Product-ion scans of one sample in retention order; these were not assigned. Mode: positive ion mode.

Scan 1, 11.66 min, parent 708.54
DOMINANT (>20%)	439.20,495.26,496.27,551.33,552.33,607.39,663.45,664.46,708.51
INTERMEDIATE (5-20%)	158.96,226.95,383.14,440.21,497.28,608.40,705.47
MINOR (<5%)	135.06,138.98,200.95,232.90,250.96,270.00,287.19,307.10,352.83,362.93,404.91,408.76,495.19,552.44,553.33,572.95,609.37,613.11,630.29,702.85

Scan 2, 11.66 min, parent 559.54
DOMINANT (>20%)	559.38,559.52
INTERMEDIATE (5-20%)	219.92,226.17,226.95,260.81,262.18,270.98,321.94,322.98,338.34,352.91,353.02,357.15,359.98,406.94,426.14,433.25,486.92,513.38,515.88,556.86,557.29,557.43,557.47,557.55

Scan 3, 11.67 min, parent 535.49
DOMINANT (>20%)	535.47
MINOR (<5%)	115.11,120.33,129.99,158.97,166.16,185.82,226.95,228.85,243.94,270.32,282.24,282.32,333.24,340.37,381.80,408.80,441.55,447.34,449.46,471.09,471.78,479.19,489.80,495.19,500.84,523.89,530.64,531.95,532.55,532.87,533.33,533.37,533.45,533.86

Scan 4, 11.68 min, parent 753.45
DOMINANT (>20%)	685.44,686.44
INTERMEDIATE (5-20%)	158.97,226.95,243.12,362.92,669.95,687.44,689.49,751.09,753.42
MINOR (<5%)	59.02,88.11,142.94,217.11,281.95,294.94,308.88,311.92,320.89,345.24,424.27,430.91,519.59,528.91,559.56,629.44,650.85,665.45,683.64,684.20,685.36,688.44,715.76,749.48,750.57

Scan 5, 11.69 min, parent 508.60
DOMINANT (>20%)	508.58
INTERMEDIATE (5-20%)	111.12,158.97,166.09,177.11,226.95,230.93,234.89,254.42,256.30,257.30,263.13,283.30,303.21,343.93,360.94,371.16,373.16,390.85,400.78,427.40,427.43,437.05,440.18,441.10,453.78,465.38,469.34,470.34,471.80,508.33

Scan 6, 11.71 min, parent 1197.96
DOMINANT (>20%)	535.47,536.47
INTERMEDIATE (5-20%)	537.48
MINOR (<5%)	226.95,362.93,685.44

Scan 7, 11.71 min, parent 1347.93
DOMINANT (>20%)	685.43,686.44
INTERMEDIATE (5-20%)	226.95,634.86,687.43,1315.24,1347.89
MINOR (<5%)	243.94,405.66,409.52,411.22,430.91,431.91,432.91,437.17,535.37,535.47,568.88,617.08,623.78,669.17,682.80,682.92,685.91,687.85,688.43,698.44,701.41,703.44,726.48,803.17,825.55,875.46,1014.70,1311.25,1322.68

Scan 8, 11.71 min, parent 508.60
DOMINANT (>20%)	508.58
INTERMEDIATE (5-20%)	73.11,140.95,198.19,226.96,240.27,242.93,248.88,256.29,287.44,302.16,306.89,335.33,336.76,362.92,371.16,387.45,439.16,440.14,466.51,479.78,489.51,506.53,506.57,508.34,508.89

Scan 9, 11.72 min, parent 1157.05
DOMINANT (>20%)	226.95,494.57,495.57
INTERMEDIATE (5-20%)	158.96,293.22,302.26,362.93,371.15,392.08,430.91,474.93,491.35,493.47,494.39,494.46,495.48,496.57,498.23,498.34,498.90,535.45,546.79,634.89,685.43,686.45,702.40,749.04,762.84,828.08,847.66,914.58,926.90,995.28,1059.89,1153.75,1157.00

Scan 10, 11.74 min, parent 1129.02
DOMINANT (>20%)	226.95,466.54,467.54
INTERMEDIATE (5-20%)	135.00,148.99,266.97,347.22,352.84,432.93,447.91,463.85,468.55,469.33,470.55,524.85,601.73,702.85,711.11,770.87,799.79,838.84,946.31,974.79,995.79,1008.81,1013.53,1042.81,1095.87,1128.98
MINOR (<5%)	265.97,362.93,467.01,537.91,991.81,997.77,1126.76

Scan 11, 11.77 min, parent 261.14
DOMINANT (>20%)	261.13
INTERMEDIATE (5-20%)	54.25,56.51,65.21,96.18,118.16,123.96,154.40,178.99,180.98,181.99,189.98,191.71,208.13,244.11,244.26,244.68,258.28,259.03,259.12,259.16,259.28

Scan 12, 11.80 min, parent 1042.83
DOMINANT (>20%)	226.95,362.93,363.93,430.91,906.82,1042.81
INTERMEDIATE (5-20%)	96.79,158.96,200.95,227.95,227.98,265.96,294.94,302.98,403.94,420.90,423.44,425.19,437.19,494.58,498.90,512.19,522.62,552.19,634.88,702.87,728.81,744.87,770.85,804.85,838.83,907.82,959.76,980.72,1011.94,1038.97

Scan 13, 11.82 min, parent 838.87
DOMINANT (>20%)	158.96,226.95,430.92,498.90,566.89,702.86
INTERMEDIATE (5-20%)	60.60,91.92,92.33,144.60,174.08,175.12,176.12,227.95,242.93,243.94,254.28,262.14,290.96,294.94,362.93,378.92,431.92,439.86,499.90,564.96,568.89,634.88,703.86,770.85,771.85,805.00,815.04,838.56,838.68,838.85

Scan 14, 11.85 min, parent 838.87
DOMINANT (>20%)	226.95,362.93,430.92,566.89,634.87,702.87
INTERMEDIATE (5-20%)	105.74,158.96,173.07,175.12,216.92,227.96,269.09,303.19,371.16,393.03,498.90,567.90,635.89,681.40,699.21,703.88,704.87,838.65,838.83
MINOR (<5%)	200.95,205.57,291.20,357.14,420.90,505.18,568.90,695.46,702.69,752.98,770.85

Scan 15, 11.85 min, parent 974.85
DOMINANT (>20%)	226.95,227.96,294.94,362.93,430.91,466.53,498.90,702.87,770.85
INTERMEDIATE (5-20%)	144.54,147.19,156.75,158.97,209.04,216.92,262.16,363.93,378.90,410.85,422.88,441.30,466.57,513.23,547.32,566.88,567.04,634.88,679.28,703.88,730.29,799.83,838.84,886.27,971.62,972.68,974.63

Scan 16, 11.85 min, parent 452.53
DOMINANT (>20%)	452.52
INTERMEDIATE (5-20%)	110.76,153.16,157.48,226.25,226.95,252.88,260.84,261.02,282.31,313.17,320.86,354.81,381.67,385.19,385.25,386.19,433.24,436.50,450.21,450.51,452.32,452.42,452.59,452.69,452.79

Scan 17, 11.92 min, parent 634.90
DOMINANT (>20%)	158.96,226.95,362.93,430.91,498.90
INTERMEDIATE (5-20%)	90.98,91.00,107.07,193.12,226.98,227.95,242.93,265.96,294.94,298.91,314.02,358.15,363.94,364.93,430.81,430.98,431.91,437.24,467.17,482.53,483.54,494.57,566.89,570.29,631.41,634.87
MINOR (<5%)	137.33,225.62,266.96,362.87,569.31

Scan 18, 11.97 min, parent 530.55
DOMINANT (>20%)	226.95,530.52
INTERMEDIATE (5-20%)	113.24,158.96,160.48,162.67,190.53,220.18,227.95,243.94,246.97,264.13,280.28,307.28,325.32,352.90,357.91,359.25,362.92,397.10,430.91,447.39,465.16,497.32,498.89,510.37,528.29,528.55

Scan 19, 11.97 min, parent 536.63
DOMINANT (>20%)	284.29,536.47,536.61
INTERMEDIATE (5-20%)	142.06,200.96,226.96,240.26,254.28,256.26,265.95,282.32,284.33,296.33,305.88,312.34,317.98,318.80,362.92,364.52,403.21,421.10,426.95,453.78,465.31,489.79,492.55,502.72,510.99,521.56,532.36,532.86,533.33,533.54,533.84,534.59,536.82

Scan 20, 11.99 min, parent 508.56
DOMINANT (>20%)	508.55
INTERMEDIATE (5-20%)	256.26,284.29
MINOR (<5%)	97.15,101.67,126.79,144.00,155.79,167.41,185.28,207.58,226.96,239.96,255.25,270.31,270.36,271.32,285.30,286.14,322.48,326.63,340.36,371.15,373.17,429.98,437.24,439.15,439.30,489.37,492.51,498.92,506.53,506.62,508.32,508.40,508.48

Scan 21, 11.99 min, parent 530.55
DOMINANT (>20%)	530.53
INTERMEDIATE (5-20%)	226.95,362.93,496.30,528.56
MINOR (<5%)	146.98,158.97,193.08,230.85,277.14,294.94,295.09,362.34,393.44,420.20,430.92,448.27,460.44,463.20,467.71,479.97,488.52,498.90,520.57,521.40,526.82,528.33,528.50,530.25,530.38,530.67,530.87

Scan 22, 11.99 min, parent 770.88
DOMINANT (>20%)	226.95,362.93,430.92,498.90,566.89
INTERMEDIATE (5-20%)	108.08,144.00,158.96,165.33,214.15,227.99,235.13,263.12,263.17,265.16,359.82,364.93,431.92,467.56,499.90,566.96,583.50,601.20,634.87,666.07,702.86,767.53,768.71
MINOR (<5%)	139.15,219.17,227.96,306.22,363.94,497.75,632.13,768.44

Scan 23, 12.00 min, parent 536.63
DOMINANT (>20%)	536.47,536.60
INTERMEDIATE (5-20%)	158.96,170.09,171.58,204.25,226.95,263.12,265.97,270.31,282.28,282.32,284.32,285.30,286.31,314.16,322.48,330.84,331.83,338.33,380.20,398.92,399.17,417.69,437.18,469.36,470.78,470.99,490.28,492.54,520.58,531.41,533.32,533.55,533.83,534.56

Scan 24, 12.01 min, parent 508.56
DOMINANT (>20%)	508.55
INTERMEDIATE (5-20%)	256.26,284.30
MINOR (<5%)	102.09,156.17,158.97,226.95,228.25,241.72,242.28,254.30,257.27,268.31,270.32,271.32,285.30,302.99,340.35,352.90,371.16,439.15,439.18,441.27,461.22,465.39,466.28,467.50,469.35,474.83,477.70,493.72,503.01,504.51,505.30,506.56,508.82

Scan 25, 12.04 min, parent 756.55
DOMINANT (>20%)	226.95,756.53
INTERMEDIATE (5-20%)	227.95,235.14,244.93,262.19,293.23,294.94,355.90,362.93,363.93,370.15,404.94,430.91,465.24,556.85,562.96,618.60,624.84,632.93,634.89,665.27,666.83,684.19,684.56,685.44,686.44,686.53,688.14,690.59,692.98,696.50,702.86,727.52,754.67,756.82

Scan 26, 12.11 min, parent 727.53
DOMINANT (>20%)	685.44,686.44
INTERMEDIATE (5-20%)	687.44,727.45,727.51
MINOR (<5%)	135.00,158.96,165.02,226.95,566.90,685.85,688.46,724.59

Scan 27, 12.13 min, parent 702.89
DOMINANT (>20%)	158.96,226.95,362.93,430.91,498.90,566.89
INTERMEDIATE (5-20%)	174.39,190.78,197.97,201.15,227.95,294.94,297.10,364.95,431.92,634.88,670.47,698.98,699.74,700.01,700.09,702.89
MINOR (<5%)	159.97,360.96,362.18,363.93,384.06,389.17,463.85,490.80,499.89,607.39,642.18,669.46,700.43,700.68

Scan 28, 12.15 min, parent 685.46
DOMINANT (>20%)	685.44
INTERMEDIATE (5-20%)	226.95
MINOR (<5%)	89.06,151.36,158.96,185.07,200.95,219.22,259.17,269.07,270.22,273.02,316.07,320.86,327.59,344.97,387.02,387.31,434.28,499.91,518.33,520.03,520.56,521.21,568.71,599.09,603.64,619.53,620.50,637.90,642.48,642.91,670.47,683.43,685.11,685.60

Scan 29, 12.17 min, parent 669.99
DOMINANT (>20%)	158.96,226.95,362.93,430.91
INTERMEDIATE (5-20%)	70.02,122.10,129.99,158.89,192.92,202.71,227.96,228.96,236.13,236.25,242.92,283.27,294.93,337.08,340.18,340.59,361.48,395.89,427.92,431.92,432.91,498.89,507.67,532.88,630.38,634.87,649.60,666.55,666.64,666.81,667.67,669.96

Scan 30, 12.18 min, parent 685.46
DOMINANT (>20%)	685.43
INTERMEDIATE (5-20%)	226.95,683.43
MINOR (<5%)	136.12,158.96,200.95,227.95,237.15,243.68,294.94,326.30,352.84,357.16,362.92,379.90,406.96,413.90,415.33,420.90,430.91,441.13,467.54,504.54,554.28,593.80,598.90,608.88,642.90,650.37,666.99,669.80,683.64,683.73,685.21,685.35,685.59

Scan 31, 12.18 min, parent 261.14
DOMINANT (>20%)	261.13
INTERMEDIATE (5-20%)	93.31,116.10,178.99,188.98,230.33,234.12,256.30,259.02,259.08,259.12,259.16,259.28

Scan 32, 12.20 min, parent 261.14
DOMINANT (>20%)	261.13
INTERMEDIATE (5-20%)	45.12,57.00,67.31,88.38,102.59,133.51,178.99,179.99,181.99,188.98,190.98,214.08,217.08,234.90,259.03,259.08,259.12,259.28,261.02,261.06

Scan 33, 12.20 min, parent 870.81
DOMINANT (>20%)	226.95,362.93
INTERMEDIATE (5-20%)	46.31,78.36,109.93,146.11,158.96,200.95,226.25,227.95,243.93,315.06,355.97,430.92,463.28,473.90,488.80,490.59,495.59,498.90,508.58,510.79,566.89,567.90,601.18,634.88,656.57,702.86,704.86,770.84,773.32,838.87,867.57,868.56,868.82,870.67

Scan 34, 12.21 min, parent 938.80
DOMINANT (>20%)	226.95,430.91,566.89
INTERMEDIATE (5-20%)	148.98,158.97,159.98,200.95,213.94,216.92,241.19,243.93,261.11,277.18,278.21,283.97,296.87,306.15,324.05,362.92,405.30,465.21,498.90,570.34,584.89,634.87,636.87,671.52,746.78,755.97,770.85,784.44,838.85,873.34,883.83,923.77,935.80

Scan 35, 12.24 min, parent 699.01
DOMINANT (>20%)	226.95,362.92,430.91,566.89,698.98
INTERMEDIATE (5-20%)	82.08,158.97,164.93,218.92,226.59,228.94,243.93,301.21,311.29,320.88,352.90,363.93,422.90,431.91,498.90,499.90,536.61,564.93,567.01,582.86,628.90,634.88,655.33,698.73,699.32,699.40
MINOR (<5%)	227.95,332.40,353.09,421.92,427.33

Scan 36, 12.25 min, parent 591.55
DOMINANT (>20%)	591.53
INTERMEDIATE (5-20%)	158.96,167.03,226.95,282.32,383.92,386.85,456.84,548.57,587.55,588.54,589.39,591.59
MINOR (<5%)	130.00,218.92,227.95,252.89,270.28,320.96,352.90,385.00,394.45,430.91,468.32,474.74,521.16,523.28,535.49,538.57,577.35,588.37,589.49,589.56,589.90,591.37,591.80

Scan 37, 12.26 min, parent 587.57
DOMINANT (>20%)	587.55
INTERMEDIATE (5-20%)	158.96,158.99,190.02,200.95,218.92,226.95,231.93,241.03,281.91,315.10,318.95,334.31,352.93,378.41,385.19,430.92,455.01,474.96,520.36,523.14,540.90,550.43,553.89,554.90,555.35,576.43,583.90,584.37,584.44,584.65,584.89,585.29,585.51,587.37,587.41

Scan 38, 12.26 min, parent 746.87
DOMINANT (>20%)	226.95,709.38,710.38,746.84
INTERMEDIATE (5-20%)	73.58,92.80,158.09,158.96,173.12,200.95,252.88,270.32,272.20,275.17,296.56,362.93,407.13,410.22,472.92,494.56,527.88,607.33,624.86,628.02,635.93,684.51,685.44,693.36,708.40,711.39,719.87,721.86,743.69,744.77,744.84,747.07

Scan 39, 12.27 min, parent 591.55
DOMINANT (>20%)	591.53
INTERMEDIATE (5-20%)	158.96,226.95,588.55,589.40,589.56
MINOR (<5%)	135.06,162.79,230.93,236.25,243.94,294.95,320.86,322.30,352.85,364.31,388.85,407.12,430.91,456.84,469.25,506.55,521.14,521.44,524.12,554.37,555.85,572.00,573.03,582.66,587.55,588.39,589.06,589.12,591.39,591.90

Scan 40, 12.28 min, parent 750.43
DOMINANT (>20%)	709.38,710.38,711.38,712.38
INTERMEDIATE (5-20%)	226.95,362.92,430.91,494.56,634.88,686.44,693.34,713.39,746.86,747.84,748.85
MINOR (<5%)	156.26,158.97,281.06,284.31,299.90,320.86,333.20,387.28,413.89,447.90,510.84,566.90,614.36,618.08,694.36,696.36,709.11,711.28,747.56,748.48,750.42

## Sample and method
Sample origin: Cyanobacteria
Acquired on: maXis
Preparation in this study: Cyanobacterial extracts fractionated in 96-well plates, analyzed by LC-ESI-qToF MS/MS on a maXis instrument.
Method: LC-ESI-qToF MS/MS, maXis
Dataset: Cyanobacteria
Repository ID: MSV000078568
